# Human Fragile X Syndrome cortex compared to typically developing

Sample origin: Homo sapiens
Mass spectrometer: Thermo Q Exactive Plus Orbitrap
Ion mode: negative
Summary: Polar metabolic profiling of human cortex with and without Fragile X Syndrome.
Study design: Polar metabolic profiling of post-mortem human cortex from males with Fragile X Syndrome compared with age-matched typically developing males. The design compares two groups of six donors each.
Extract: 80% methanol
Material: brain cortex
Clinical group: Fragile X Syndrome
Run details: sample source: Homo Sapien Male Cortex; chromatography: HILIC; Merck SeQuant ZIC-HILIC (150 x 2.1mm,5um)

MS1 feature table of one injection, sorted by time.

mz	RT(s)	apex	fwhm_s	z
189.053	503	7.4e4	16	-
376.006	503	5.6e4	10	-
321.130	503	5.6e4	21	-
305.064	503	4.3e4	16	-
171.077	503	4.2e4	6	-
159.029	503	4.0e4	9	-
265.020	503	3.9e4	10	-
234.008	503	3.5e4	11	-
285.073	503	1.0e5	20	1
381.111	503	8.6e4	13	-
459.170	503	8.0e4	9	1
507.151	503	5.0e4	7	-
423.116	503	4.0e4	6	-
515.143	503	3.9e4	10	-
365.135	504	3.8e5	16	1
292.059	504	3.3e5	10	1
87.044	504	3.0e5	14	-
225.061	504	2.8e5	11	1
236.067	504	2.5e5	26	1
377.002	504	1.7e5	9	-
249.055	504	1.3e5	22	-
129.055	504	1.1e5	24	-
82.028	504	1.0e5	26	-
126.055	504	9.5e4	13	-
168.014	504	9.4e4	17	-
683.132	504	7.7e4	27	1
100.075	504	7.7e4	11	-
398.099	504	7.5e4	10	-
143.034	504	6.5e4	27	-
395.064	504	5.9e4	10	-
262.039	504	5.7e4	14	-
170.996	504	5.0e4	10	-
107.049	504	4.9e4	18	-
97.149	504	4.8e4	17	-
329.087	504	4.6e4	11	-
72.992	504	4.3e4	13	-
286.061	504	3.9e4	7	-
308.033	504	3.9e4	11	-
321.083	504	3.6e4	10	-
110.035	504	3.5e4	16	-
220.146	504	3.5e4	13	-
343.082	504	3.4e4	3	-
487.178	504	1.6e5	10	-
568.156	504	7.1e4	11	1
400.099	504	5.2e4	10	1
471.070	504	3.9e4	11	-
335.095	504	3.6e4	21	-
101.023	506	3.2e5	34	-
436.113	506	2.6e5	7	1
124.001	506	2.3e5	10	-
294.029	506	2.2e5	14	1
113.034	506	1.7e5	14	-
490.151	506	1.2e5	9	1
145.045	506	8.5e4	10	-
117.055	506	7.8e4	17	-
124.051	506	7.1e4	17	-
261.073	506	6.8e4	10	-
183.017	506	6.6e4	14	-
185.041	506	6.5e4	14	-
286.978	506	5.7e4	16	-
81.952	506	5.6e4	14	-
313.071	506	5.4e4	7	-
86.023	506	4.9e4	21	-
394.099	506	4.3e4	20	-
636.176	506	3.8e4	4	-
175.115	506	3.8e4	24	-
255.082	506	3.6e4	13	-
393.084	506	3.5e4	11	-
349.058	507	3.8e5	11	-
200.056	507	3.8e5	17	-
204.051	507	3.7e5	23	-
125.006	507	2.5e5	16	-
423.095	507	2.0e5	10	-
362.078	507	1.8e5	7	-
193.034	507	1.0e5	16	-
379.093	507	8.2e4	11	-
395.100	507	6.4e4	7	-
422.099	507	6.2e4	9	-
313.101	507	6.0e4	11	-
316.034	507	5.9e4	7	-
123.901	507	5.2e4	6	-
157.050	507	5.1e4	9	-
319.048	507	4.8e4	13	-
418.001	507	4.8e4	10	-
417.061	507	4.7e4	8	1
320.066	507	4.6e4	4	-
364.091	507	1.4e5	14	-
243.062	507	9.6e4	21	-
261.029	507	4.9e4	12	-
175.015	508	3.9e5	10	-
126.010	508	2.0e5	18	-
371.083	508	1.9e5	7	-
175.012	508	1.8e5	10	-
356.976	508	1.0e5	10	1
156.066	508	9.4e4	13	-
123.999	508	9.0e4	13	-
182.045	508	7.6e4	17	-
196.028	508	6.5e4	10	-
365.090	508	6.3e4	7	-
341.073	508	5.7e4	7	-
141.091	508	5.3e4	33	-
253.056	508	4.3e4	14	-
396.019	508	3.5e4	10	-
378.073	509	3.1e5	12	-
682.129	509	2.8e5	25	-
253.002	509	1.8e5	17	-
521.034	509	5.7e4	12	-
374.054	509	3.9e4	10	-
424.099	509	3.4e4	11	-
113.023	510	2.6e5	27	-
165.018	510	1.9e5	20	-
125.004	510	1.4e5	20	-
348.062	510	1.0e5	9	-
143.045	510	1.0e5	18	-
396.006	510	9.6e4	11	1
106.980	510	7.0e4	16	-
145.086	510	6.7e4	13	-
273.042	510	5.5e4	11	-
251.018	510	5.3e4	6	-
470.061	510	4.9e4	9	-
225.904	510	4.9e4	4	-
350.062	510	4.9e4	13	-
357.027	510	4.3e4	7	-
227.165	510	3.9e4	4	-
131.070	510	3.5e4	11	-
633.208	510	3.4e4	27	-
71.012	511	2.4e5	7	-
161.056	511	2.4e5	26	-
278.998	511	1.5e5	16	-
234.991	511	1.3e5	14	-
375.038	511	1.1e5	12	1
201.020	511	9.5e4	17	-
189.003	511	8.0e4	10	-
328.128	511	7.9e4	13	-
558.133	511	7.6e4	10	-
322.021	511	7.3e4	10	-
302.036	511	5.9e4	10	-
150.055	511	5.8e4	24	-
93.972	511	4.9e4	10	-
624.066	511	4.7e4	9	-
367.052	511	4.5e4	11	-
144.029	511	4.0e4	7	-
578.090	511	3.8e4	17	-
233.191	511	3.4e4	6	-
499.052	512	1.1e5	10	1
377.053	512	4.9e4	11	-
143.107	513	2.9e5	162	-
149.986	513	9.9e4	11	-
74.992	513	8.9e4	10	-
88.011	513	8.4e4	9	-
154.086	513	7.8e4	18	-
127.002	513	7.5e4	16	-
163.060	513	6.8e4	9	-
213.186	513	6.3e4	9	-
189.131	513	5.1e4	7	-
278.002	513	4.7e4	13	-
345.064	513	4.6e4	14	-
365.036	513	4.5e4	13	-
296.942	513	3.9e4	27	-
213.078	513	3.9e4	10	-
145.050	514	1.3e5	9	-
323.029	514	8.6e4	24	-
124.039	514	3.9e4	9	-
74.023	516	1.6e5	10	-
437.020	516	7.0e4	10	-
123.997	516	3.6e4	9	-
321.014	516	3.6e4	10	-
344.060	516	3.4e4	9	-
306.062	516	5.2e4	7	-
174.060	517	2.2e5	10	-
390.081	517	2.0e5	20	-
299.056	517	4.4e4	3	-
507.116	517	4.3e4	18	-
299.094	517	3.5e4	17	-
146.038	518	1.4e5	8	-
175.098	518	7.7e4	6	-
293.043	518	6.6e4	14	-
185.154	518	5.7e4	37	-
264.109	518	5.2e4	18	-
309.084	518	3.3e4	14	-
599.195	520	2.8e5	27	1
321.037	520	1.1e5	13	1
169.097	520	6.7e4	38	-
72.008	520	6.6e4	6	-
77.968	520	6.5e4	24	-
236.030	520	6.2e4	21	-
273.092	520	6.0e4	23	1
358.058	520	5.9e4	14	-
235.170	520	5.1e4	17	-
327.310	520	4.0e4	7	-
615.158	520	3.5e4	8	-
372.055	520	3.4e4	7	-
250.145	520	3.4e4	4	-
174.062	521	3.5e5	6	-
74.023	521	2.9e5	6	-
308.081	521	2.2e5	22	-
307.115	521	7.7e4	18	-
453.074	521	6.9e4	24	1
225.099	521	6.2e4	14	-
299.056	521	5.4e4	4	-
